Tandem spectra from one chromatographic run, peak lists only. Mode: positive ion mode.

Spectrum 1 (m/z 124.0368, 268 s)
strong (>30%): 124.037
weak (<5%): 113.961 108.958 106.061 81.050 79.052 77.034

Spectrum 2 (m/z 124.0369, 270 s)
strong (>30%): 124.036
weak (<5%): 113.962

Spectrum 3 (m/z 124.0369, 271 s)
strong (>30%): 124.036
weak (<5%): 115.028 112.021 99.019

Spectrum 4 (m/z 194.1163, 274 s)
strong (>30%): 194.115
medium (5-30%): 192.125 185.027 184.080 168.030 135.038 133.087 126.954 112.017 83.017

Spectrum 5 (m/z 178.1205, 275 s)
strong (>30%): 178.121
medium (5-30%): 166.014 155.979 149.008 146.961 133.028 119.045 117.093

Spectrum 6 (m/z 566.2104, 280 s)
strong (>30%): 543.193 445.229 427.213
medium (5-30%): 544.197 525.189 463.241 446.229 428.220 409.205 371.256

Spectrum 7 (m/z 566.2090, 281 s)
strong (>30%): 543.192 445.229
medium (5-30%): 545.192 544.198 525.186 463.240 446.225 428.215 427.214 409.206

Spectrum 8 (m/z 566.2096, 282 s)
strong (>30%): 543.191 445.225 427.216
medium (5-30%): 544.193 526.181 525.177 463.232 446.234 428.221 409.202

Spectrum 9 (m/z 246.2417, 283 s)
strong (>30%): 246.240
medium (5-30%): 229.236 228.229 224.149 223.115 212.130 106.083
weak (<5%): 233.125 222.082 179.967

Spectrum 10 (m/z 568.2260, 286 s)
strong (>30%): 545.207 527.198 411.221
medium (5-30%): 546.208 528.201 509.189 447.239 429.230 412.225 393.209

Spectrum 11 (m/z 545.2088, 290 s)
strong (>30%): 545.213 528.197 527.204 429.235 411.221 355.261
medium (5-30%): 447.243 394.209 393.204 373.269

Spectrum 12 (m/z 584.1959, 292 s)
strong (>30%): 561.182 545.207 544.172 543.172 525.171 427.191 410.187 409.182 355.263
medium (5-30%): 428.198

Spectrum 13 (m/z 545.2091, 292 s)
strong (>30%): 545.209 527.197 447.239 430.302 429.303 429.233 412.230 411.216 393.211 355.272

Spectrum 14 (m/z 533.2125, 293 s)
strong (>30%): 533.214 142.937
medium (5-30%): 435.250 417.330 417.239 416.351 415.325 399.338 356.260 144.933

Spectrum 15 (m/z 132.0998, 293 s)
strong (>30%): 132.100 86.094
medium (5-30%): 114.090 113.956 87.101

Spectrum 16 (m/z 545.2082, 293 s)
strong (>30%): 545.204 527.199 498.488 430.306 429.298 411.229 393.210 355.265
medium (5-30%): 507.501 115.947

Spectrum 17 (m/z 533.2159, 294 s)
strong (>30%): 533.217 415.319
medium (5-30%): 531.310 497.195 447.245 413.268 366.666 355.265 323.165 142.937

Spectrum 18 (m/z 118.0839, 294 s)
strong (>30%): 118.085
weak (<5%): 102.938

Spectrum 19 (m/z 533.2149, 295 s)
strong (>30%): 533.212 415.319 142.935
medium (5-30%): 531.362 531.321 463.242 435.245 413.266 225.156 169.097

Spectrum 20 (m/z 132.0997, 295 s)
strong (>30%): 132.101 86.093
medium (5-30%): 105.037 97.026

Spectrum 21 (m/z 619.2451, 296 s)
strong (>30%): 619.246 546.208 545.207 527.195 429.236 412.219 411.217 393.211
medium (5-30%): 617.223 447.251

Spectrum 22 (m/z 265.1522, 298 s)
strong (>30%): 263.149 254.153 233.128 224.131 215.117 206.121
medium (5-30%): 260.034 212.108 190.099 118.075

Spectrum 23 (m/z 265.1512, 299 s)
strong (>30%): 263.150 254.142 224.123
medium (5-30%): 236.136 223.126 215.135 215.118 199.104 196.098 79.050

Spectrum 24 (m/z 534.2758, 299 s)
strong (>30%): 511.254 483.261 447.240
medium (5-30%): 513.257 512.264 484.273 483.217 465.249 429.230 411.222

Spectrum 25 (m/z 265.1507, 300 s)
strong (>30%): 263.147 254.144 242.137 233.132 224.125 215.113 206.112 159.115 95.082 81.067

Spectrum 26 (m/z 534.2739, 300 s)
strong (>30%): 511.255 483.264
medium (5-30%): 493.247 484.267 465.254 447.238 429.230 412.220 411.224 393.209

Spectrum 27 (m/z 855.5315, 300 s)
strong (>30%): 855.532 483.259 465.252
medium (5-30%): 484.263 448.255 447.236 446.262 445.254 429.238 411.218

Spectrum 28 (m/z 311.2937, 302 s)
strong (>30%): 311.297 265.256
medium (5-30%): 309.281 291.159 279.151 266.261 171.136 143.110 131.001 97.101

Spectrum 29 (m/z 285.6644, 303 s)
strong (>30%): 272.152 263.144 260.144 251.139 242.135 233.128 224.124 215.117
medium (5-30%): 254.146 225.131

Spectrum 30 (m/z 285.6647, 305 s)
strong (>30%): 272.157 260.143 251.140 242.134 233.128 224.125 215.118
medium (5-30%): 274.157 263.151 206.113

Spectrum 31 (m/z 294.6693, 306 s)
strong (>30%): 293.151 282.146 272.154 244.119 242.118 232.110 223.103 154.988 131.972 113.962

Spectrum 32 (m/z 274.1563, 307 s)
strong (>30%): 272.158 233.129 224.126
medium (5-30%): 260.142 242.134 215.113 206.114 194.946 135.115 81.066

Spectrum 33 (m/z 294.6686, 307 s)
strong (>30%): 235.117 223.105 214.099 205.091 161.134 154.986 113.960
medium (5-30%): 282.142 273.137 224.126

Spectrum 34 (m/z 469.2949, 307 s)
strong (>30%): 465.253 457.788 447.241 446.280 429.230 428.269 419.263 410.760 410.257 355.264

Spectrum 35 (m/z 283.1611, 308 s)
strong (>30%): 260.147 251.142 233.128 224.123 215.117
medium (5-30%): 272.153 261.151 217.124 190.091 143.056

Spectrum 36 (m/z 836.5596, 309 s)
strong (>30%): 431.276
medium (5-30%): 836.552 632.917 632.413 447.239 432.279 429.230 426.320 373.271 355.265

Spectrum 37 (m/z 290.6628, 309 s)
strong (>30%): 279.153 130.997
medium (5-30%): 288.161 270.151 251.105 228.062 223.109 214.098 153.092 95.084

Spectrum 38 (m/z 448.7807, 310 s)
strong (>30%): 447.240 437.275 373.273 355.260
medium (5-30%): 435.230 429.241 428.261 419.258 401.255 392.242

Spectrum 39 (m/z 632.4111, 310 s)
strong (>30%): 632.413 466.257 465.250 447.246 373.275 355.262
medium (5-30%): 483.259 448.245 429.230 411.219

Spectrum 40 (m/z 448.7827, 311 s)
strong (>30%): 447.244 437.779 437.272 429.230 428.266 419.260 410.258 391.284 355.263
medium (5-30%): 411.221

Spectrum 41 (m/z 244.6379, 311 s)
strong (>30%): 242.133 233.128 224.125 215.118
medium (5-30%): 207.114 200.117 194.087 179.097 173.092 142.064

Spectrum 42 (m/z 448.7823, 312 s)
strong (>30%): 447.238 437.773 437.276 429.229 410.759 410.262 373.273 356.266 355.261 199.151

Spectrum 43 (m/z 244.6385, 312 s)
strong (>30%): 242.133 233.130 224.121 215.120
medium (5-30%): 242.098 208.197 196.110 184.018 171.072 169.091

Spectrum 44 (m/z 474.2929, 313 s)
strong (>30%): 474.291 465.246 431.275 429.226 355.259
medium (5-30%): 472.343 447.239 432.269 374.278 373.271

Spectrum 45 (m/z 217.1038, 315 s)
strong (>30%): 217.107
medium (5-30%): 214.087 211.071 193.994 193.045 192.963 189.097 174.063 169.939 151.940

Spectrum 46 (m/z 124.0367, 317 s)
strong (>30%): 124.036
weak (<5%): 113.957

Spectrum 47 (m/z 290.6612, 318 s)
strong (>30%): 279.153 273.139
medium (5-30%): 289.152 280.151 270.139 214.101 213.182 145.100 133.100 107.079

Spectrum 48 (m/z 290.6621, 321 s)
strong (>30%): 279.154
medium (5-30%): 273.139 271.154 270.152 261.146 223.116 159.116 149.008 130.999 129.070

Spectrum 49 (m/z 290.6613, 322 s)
strong (>30%): 279.152
medium (5-30%): 282.174 280.170 270.149 261.141 252.138 251.135 229.027 217.162 149.010

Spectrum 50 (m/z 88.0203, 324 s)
strong (>30%): 86.002 77.996

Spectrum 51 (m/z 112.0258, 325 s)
strong (>30%): 112.026
medium (5-30%): 109.030 97.007 93.016 88.020 88.001 84.011 83.058 81.012 79.012

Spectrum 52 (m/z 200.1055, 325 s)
strong (>30%): 200.105
medium (5-30%): 198.021 187.104 183.147 178.111 176.019 162.007 158.998 148.991 140.004

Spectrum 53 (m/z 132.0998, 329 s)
strong (>30%): 132.101 86.093
weak (<5%): 123.019 120.006 113.962 113.027 92.953 90.899 87.098

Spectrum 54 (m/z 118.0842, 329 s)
strong (>30%): 118.084
medium (5-30%): 95.009

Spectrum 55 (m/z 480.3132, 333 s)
strong (>30%): 480.320 353.196 335.188
medium (5-30%): 358.207 355.264 336.189 317.177 124.995 121.098 75.023

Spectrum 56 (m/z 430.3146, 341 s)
strong (>30%): 430.312
medium (5-30%): 413.319 395.292 316.702 288.238 287.226 284.156 166.988 164.977 163.111

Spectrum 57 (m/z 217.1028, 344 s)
strong (>30%): 217.105
medium (5-30%): 200.924 193.134 167.013 163.958 152.895 151.933 135.111 130.999 121.008

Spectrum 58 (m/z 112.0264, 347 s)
strong (>30%): 112.027
medium (5-30%): 108.021 106.013 101.005 98.031 93.016 90.015 88.018 84.014 78.995

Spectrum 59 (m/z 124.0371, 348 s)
strong (>30%): 124.037
weak (<5%): 113.958 80.047

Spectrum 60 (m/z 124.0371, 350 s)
strong (>30%): 124.037
weak (<5%): 109.943 90.943 75.000

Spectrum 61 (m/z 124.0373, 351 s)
strong (>30%): 124.038
medium (5-30%): 121.036 84.957 80.046
weak (<5%): 90.945

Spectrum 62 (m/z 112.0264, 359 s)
strong (>30%): 112.026
medium (5-30%): 107.010 103.018 98.016 97.005 93.016 88.002 84.016 81.006

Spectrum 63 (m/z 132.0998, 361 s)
strong (>30%): 132.099 86.092
medium (5-30%): 113.964 112.023 104.983
weak (<5%): 113.949 87.088

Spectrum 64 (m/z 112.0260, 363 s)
strong (>30%): 112.027
medium (5-30%): 110.025 109.018 107.011 106.009 99.018 98.998 93.018 90.948 87.995

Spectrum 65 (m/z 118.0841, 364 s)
strong (>30%): 118.084
medium (5-30%): 114.509 91.051

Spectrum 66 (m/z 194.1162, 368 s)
strong (>30%): 194.115
medium (5-30%): 188.965 181.006 171.940 169.975 157.010 149.009 135.039 131.024 115.999

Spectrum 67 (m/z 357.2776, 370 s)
strong (>30%): 357.283
medium (5-30%): 355.263 321.261 221.157 175.142 161.129 149.133 108.091 95.080 81.067

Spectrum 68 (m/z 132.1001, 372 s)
strong (>30%): 132.099 86.094
medium (5-30%): 120.020 112.025 93.020 87.095 86.078
weak (<5%): 92.892

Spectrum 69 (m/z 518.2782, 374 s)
strong (>30%): 495.263 467.271 449.259 431.248 413.235
medium (5-30%): 496.265 450.263 432.240 414.237 395.225

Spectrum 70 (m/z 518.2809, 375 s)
strong (>30%): 495.263 467.268 449.259 431.248 413.238
medium (5-30%): 513.263 496.262 468.272 432.251 395.227

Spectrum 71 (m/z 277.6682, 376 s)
strong (>30%): 266.155 264.162 255.156 237.141 226.033 225.133
medium (5-30%): 170.077 164.079 137.132 119.086

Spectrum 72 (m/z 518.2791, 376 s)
strong (>30%): 495.259 467.268 449.258 431.249 413.236
medium (5-30%): 496.269 468.275 450.259 432.254 395.222

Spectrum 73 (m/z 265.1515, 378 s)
strong (>30%): 245.142 244.118 237.855 233.134 231.175 223.102 193.042 187.109 187.063 113.964

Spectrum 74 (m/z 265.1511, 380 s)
strong (>30%): 245.139 235.112 233.131 223.100 215.023 209.086 205.087 191.014
medium (5-30%): 255.128 185.067

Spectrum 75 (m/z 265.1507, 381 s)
strong (>30%): 254.137 244.118 243.789 242.136 233.119 214.103 183.060 169.137 145.097 119.087

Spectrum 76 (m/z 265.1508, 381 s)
strong (>30%): 254.145 245.141 244.151 244.125 233.132 232.115 231.167 224.125 157.029
medium (5-30%): 194.028

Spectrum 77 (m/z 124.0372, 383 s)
strong (>30%): 124.038
medium (5-30%): 115.031

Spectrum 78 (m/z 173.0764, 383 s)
strong (>30%): 173.076
medium (5-30%): 163.966 155.975 150.940 150.016 149.938 132.999 131.999 131.929 130.966

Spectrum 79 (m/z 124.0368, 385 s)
strong (>30%): 124.036
medium (5-30%): 112.024
weak (<5%): 120.937 107.022

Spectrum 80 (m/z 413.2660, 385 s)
strong (>30%): 413.261 411.250
medium (5-30%): 398.311 397.309 340.228 338.353 337.202 268.160 255.152 119.084

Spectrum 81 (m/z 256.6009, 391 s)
strong (>30%): 233.132 223.055
medium (5-30%): 232.121 216.092 177.008 169.050 142.046 135.080 131.001 107.089

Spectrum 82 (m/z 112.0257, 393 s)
strong (>30%): 112.026
medium (5-30%): 110.022 106.020 100.987 100.006 98.973 93.020 88.002 75.006

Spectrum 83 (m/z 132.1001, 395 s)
strong (>30%): 132.102 86.093
medium (5-30%): 129.067 112.024 111.017 87.093
weak (<5%): 113.959

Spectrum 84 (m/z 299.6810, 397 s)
strong (>30%): 274.160 265.153 256.155
medium (5-30%): 284.297 268.162 247.142 229.137 215.122 173.131 107.082

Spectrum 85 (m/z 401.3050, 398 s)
strong (>30%): 401.301 383.294
medium (5-30%): 384.299 355.260 337.248 223.158 215.176 189.123 175.144 159.113

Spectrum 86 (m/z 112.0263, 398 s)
strong (>30%): 112.025 93.018
medium (5-30%): 106.961 106.000 100.016 97.008 84.011

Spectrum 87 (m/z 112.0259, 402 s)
strong (>30%): 112.025
medium (5-30%): 106.013 102.031 100.942 97.006 88.000

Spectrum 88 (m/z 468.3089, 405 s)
strong (>30%): 468.313 184.073
medium (5-30%): 448.786 431.244 411.206 357.274 299.257 185.075 129.089 104.103

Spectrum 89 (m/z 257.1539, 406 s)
strong (>30%): 246.145 237.141 234.136 225.131
medium (5-30%): 243.138 190.097 170.074 147.115 135.114 107.083

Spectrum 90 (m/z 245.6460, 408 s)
strong (>30%): 234.138 225.132
medium (5-30%): 243.093 237.144 233.114 216.120 185.103 173.016 165.089 123.033

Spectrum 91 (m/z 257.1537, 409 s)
strong (>30%): 246.149 243.140 234.136 225.133 216.126
medium (5-30%): 237.141 233.123 107.085 93.068 83.084

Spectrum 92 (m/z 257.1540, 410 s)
strong (>30%): 246.146 234.136 225.132
medium (5-30%): 255.149 245.136 237.142 233.130 207.121 177.088 171.083

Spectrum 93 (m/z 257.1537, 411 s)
strong (>30%): 246.146 234.136 233.130 225.132
medium (5-30%): 255.150 237.141 216.126 178.089 177.085 170.078

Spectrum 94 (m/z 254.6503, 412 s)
strong (>30%): 246.148 243.143 234.136 233.131 225.129 184.095 170.076
medium (5-30%): 216.129 197.102 81.067

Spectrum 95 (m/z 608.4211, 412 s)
strong (>30%): 608.417 357.279
medium (5-30%): 467.261 450.261 449.253 447.236 431.243 413.237 411.270 358.279

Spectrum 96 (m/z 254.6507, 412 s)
strong (>30%): 234.135 233.132 225.134
medium (5-30%): 245.139 243.141 237.139 185.051 170.078 148.068 107.082

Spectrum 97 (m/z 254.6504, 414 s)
strong (>30%): 243.142 234.135 233.126 225.134 216.127 216.109 97.021
medium (5-30%): 184.093 159.068 145.097

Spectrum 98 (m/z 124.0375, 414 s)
strong (>30%): 124.037
weak (<5%): 113.999 113.955 102.967

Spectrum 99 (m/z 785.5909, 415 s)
strong (>30%): 783.574 357.277 184.072
medium (5-30%): 785.595 782.571 375.295 358.278 308.262 307.259 124.998

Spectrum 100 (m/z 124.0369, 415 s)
strong (>30%): 124.037
weak (<5%): 115.872 114.962

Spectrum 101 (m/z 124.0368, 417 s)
strong (>30%): 124.038
medium (5-30%): 124.085 123.053
weak (<5%): 123.083

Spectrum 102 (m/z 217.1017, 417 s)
strong (>30%): 217.104
medium (5-30%): 205.070 202.133 195.026 194.986 182.970 173.095 167.018 149.007 82.976

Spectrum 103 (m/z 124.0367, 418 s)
strong (>30%): 124.037
medium (5-30%): 93.021
weak (<5%): 122.023 121.034 116.013 113.959 105.040 100.018 90.940

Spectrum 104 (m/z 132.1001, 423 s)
strong (>30%): 132.099 86.093
medium (5-30%): 117.034 113.960 108.896 87.097 84.014

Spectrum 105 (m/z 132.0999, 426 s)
strong (>30%): 132.099 86.094
medium (5-30%): 118.028 113.959
weak (<5%): 114.965 112.027 87.097

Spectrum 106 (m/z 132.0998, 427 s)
strong (>30%): 132.100 86.094
medium (5-30%): 112.018 87.103
weak (<5%): 115.962 113.961 112.991 90.947

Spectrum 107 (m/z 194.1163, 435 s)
strong (>30%): 194.115 135.042
medium (5-30%): 173.008 164.987 153.945 149.011 136.079 123.050 89.049 82.932

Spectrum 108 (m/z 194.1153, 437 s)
strong (>30%): 194.116
medium (5-30%): 170.960 164.981 149.010 148.988 137.128 135.043 135.005 134.967 131.001

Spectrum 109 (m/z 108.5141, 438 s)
strong (>30%): 96.007 87.003
medium (5-30%): 105.029 98.012

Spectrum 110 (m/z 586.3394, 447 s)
strong (>30%): 586.332 532.304 313.273
medium (5-30%): 533.320 531.382 438.085 393.238 314.275 140.067 134.999

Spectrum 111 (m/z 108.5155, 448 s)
strong (>30%): 105.026 105.013 96.006 77.992

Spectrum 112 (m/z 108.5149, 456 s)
strong (>30%): 106.041 105.027 96.011 87.000
medium (5-30%): 100.938

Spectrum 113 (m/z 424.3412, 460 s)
strong (>30%): 424.338
medium (5-30%): 422.752 389.179 388.251 367.193 331.219 311.187 195.175 85.023 83.081

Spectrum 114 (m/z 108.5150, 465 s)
strong (>30%): 105.027 96.095 96.008 93.016 89.016 87.003
medium (5-30%): 90.946

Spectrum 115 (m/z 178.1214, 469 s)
strong (>30%): 178.119
medium (5-30%): 155.925 149.013 148.006 143.977 114.970 91.051

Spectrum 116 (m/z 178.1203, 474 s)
strong (>30%): 178.122 131.004
medium (5-30%): 172.979 164.962 149.980 149.013 137.100 119.048

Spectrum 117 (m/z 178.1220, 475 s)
strong (>30%): 178.121
medium (5-30%): 174.986 153.063 140.056 135.085 130.999 119.048
weak (<5%): 149.013 104.073

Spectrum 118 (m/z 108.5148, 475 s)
strong (>30%): 105.031 96.008 90.887 87.002

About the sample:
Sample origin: Mus musculus
Instrument: maXis
Study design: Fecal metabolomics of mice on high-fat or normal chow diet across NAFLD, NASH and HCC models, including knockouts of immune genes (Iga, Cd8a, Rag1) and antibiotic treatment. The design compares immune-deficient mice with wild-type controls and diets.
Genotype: Iga knockout
Method: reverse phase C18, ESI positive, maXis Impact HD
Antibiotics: none
Treatment: high-fat diet
Extract: ethanol-water (9:1)
Health: NASH, HCC, no IgA
Material: feces
Time: 11 months
Strain: C57Bl/6
Project: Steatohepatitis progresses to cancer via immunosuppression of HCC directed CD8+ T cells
